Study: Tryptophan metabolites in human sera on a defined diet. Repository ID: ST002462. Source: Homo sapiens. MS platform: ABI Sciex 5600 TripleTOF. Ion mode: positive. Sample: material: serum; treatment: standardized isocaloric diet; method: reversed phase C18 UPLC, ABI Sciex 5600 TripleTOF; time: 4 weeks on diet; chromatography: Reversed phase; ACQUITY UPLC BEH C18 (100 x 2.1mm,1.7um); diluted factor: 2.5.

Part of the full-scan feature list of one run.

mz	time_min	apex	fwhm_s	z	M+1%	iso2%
450.849	17.29	1.2e2	18	-	-	-
257.276	17.29	9.6e1	9	-	-	-
187.079	17.29	7.3e1	28	-	-	-
351.293	17.33	7.2e2	9	-	-	-
395.363	17.33	3.8e2	12	-	-	-
377.349	17.33	3.4e2	18	-	-	-
417.349	17.33	2.5e2	28	-	-	-
311.330	17.33	2.3e2	34	-	-	-
463.349	17.33	1.8e2	11	-	-	-
385.293	17.33	1.5e2	18	-	-	-
419.798	17.33	1.2e2	23	-	-	-
100.965	17.33	1.2e2	44	-	-	-
293.242	17.33	1.1e2	25	-	-	-
461.380	17.37	3.7e2	25	1	46	-
363.121	17.37	1.5e2	14	-	-	-
55.045	17.40	3.7e2	18	-	-	-
366.277	17.40	2.0e2	16	-	-	-
94.072	17.40	1.0e2	28	-	-	-
90.514	17.40	8.0e1	18	-	-	-
381.238	17.44	1.5e2	28	-	-	-
301.290	17.48	6.4e2	9	-	-	-
212.223	17.48	2.6e2	11	-	-	-
153.142	17.48	1.3e2	90	-	-	-
151.162	17.48	1.2e2	11	-	-	-
270.309	17.52	9.5e2	12	-	-	-
226.241	17.52	3.6e2	11	-	-	-
292.294	17.52	2.1e2	14	-	-	-
125.106	17.52	1.7e2	37	-	-	-
137.144	17.52	1.4e2	14	-	-	-
111.126	17.52	1.3e2	23	-	-	-
121.111	17.52	1.1e2	69	-	-	-
177.182	17.52	1.1e2	18	-	-	-
219.234	17.56	6.8e2	9	-	-	-
149.147	17.56	2.0e2	23	-	-	-
95.093	17.56	2.0e2	25	-	-	-
135.129	17.56	1.7e2	18	-	-	-
139.125	17.56	1.7e2	71	-	-	-
171.156	17.56	1.7e2	11	-	-	-
185.174	17.56	1.6e2	18	-	-	-
181.177	17.56	1.5e2	28	-	-	-
123.127	17.56	1.2e2	21	-	-	-
81.075	17.56	8.9e1	23	-	-	-
53.847	17.56	8.2e1	39	-	-	-
74.065	17.56	7.8e1	28	-	-	-
147.130	17.56	6.3e1	21	-	-	-
401.388	17.60	2.4e2	14	-	-	-
450.422	17.60	1.8e2	9	-	-	-
375.336	17.60	1.7e2	14	-	-	-
163.164	17.60	1.6e2	44	-	-	-
455.393	17.63	4.6e2	12	-	-	-
473.407	17.63	3.0e2	18	-	-	-
475.399	17.63	2.6e2	37	-	-	-
471.406	17.63	1.6e2	14	-	-	-
389.391	17.63	1.4e2	18	-	-	-
425.417	17.63	1.2e2	18	-	-	-
143.973	17.63	1.1e2	37	-	-	-
91.061	17.63	1.1e2	44	-	-	-
253.207	17.63	1.0e2	21	-	-	-
92.044	17.63	9.0e1	18	-	-	-
115.104	17.63	8.4e1	32	-	-	-
355.829	17.63	8.1e1	23	-	-	-
293.213	17.63	7.0e1	18	-	-	-
70.996	17.63	6.6e1	14	-	-	-
387.301	17.63	6.1e1	18	-	-	-
85.947	17.63	5.7e1	14	-	-	-
429.372	17.67	3.4e2	21	-	-	-
450.355	17.67	2.8e2	23	-	-	-
383.342	17.67	2.2e2	53	-	-	-
435.401	17.67	1.9e2	21	-	-	-
319.230	17.67	1.8e2	16	-	-	-
249.211	17.67	1.7e2	14	-	-	-
239.116	17.67	1.5e2	18	-	-	-
229.169	17.67	1.4e2	14	-	-	-
251.154	17.67	1.2e2	30	-	-	-
273.201	17.67	1.1e2	30	-	-	-
215.149	17.67	1.1e2	64	-	-	-
295.186	17.67	1.1e2	30	-	-	-
237.137	17.67	9.5e1	28	-	-	-
99.977	17.67	8.9e1	41	-	-	-
194.140	17.67	8.4e1	9	-	-	-
297.203	17.67	7.8e1	23	-	-	-
115.974	17.67	7.7e1	14	-	-	-
323.185	17.67	7.2e1	41	-	-	-
384.794	17.71	5.1e2	39	-	-	-
487.420	17.71	2.7e2	18	-	-	-
395.375	17.71	1.7e2	21	-	-	-
199.116	17.71	1.6e2	14	-	-	-
365.310	17.71	1.3e2	18	-	-	-
185.135	17.71	1.3e2	44	-	-	-
84.966	17.71	9.7e1	21	-	-	-
158.979	17.71	9.3e1	14	-	-	-
266.204	17.71	6.7e1	21	-	-	-
313.310	17.79	5.4e2	18	1	22	-
438.345	17.79	1.2e2	21	-	-	-
377.307	17.79	1.1e2	16	-	-	-
405.385	17.83	1.6e2	23	-	-	-
477.456	17.83	1.4e2	28	-	-	-
309.241	17.83	1.4e2	37	-	-	-
437.406	17.83	1.3e2	18	-	-	-
226.242	17.83	1.1e2	14	-	-	-
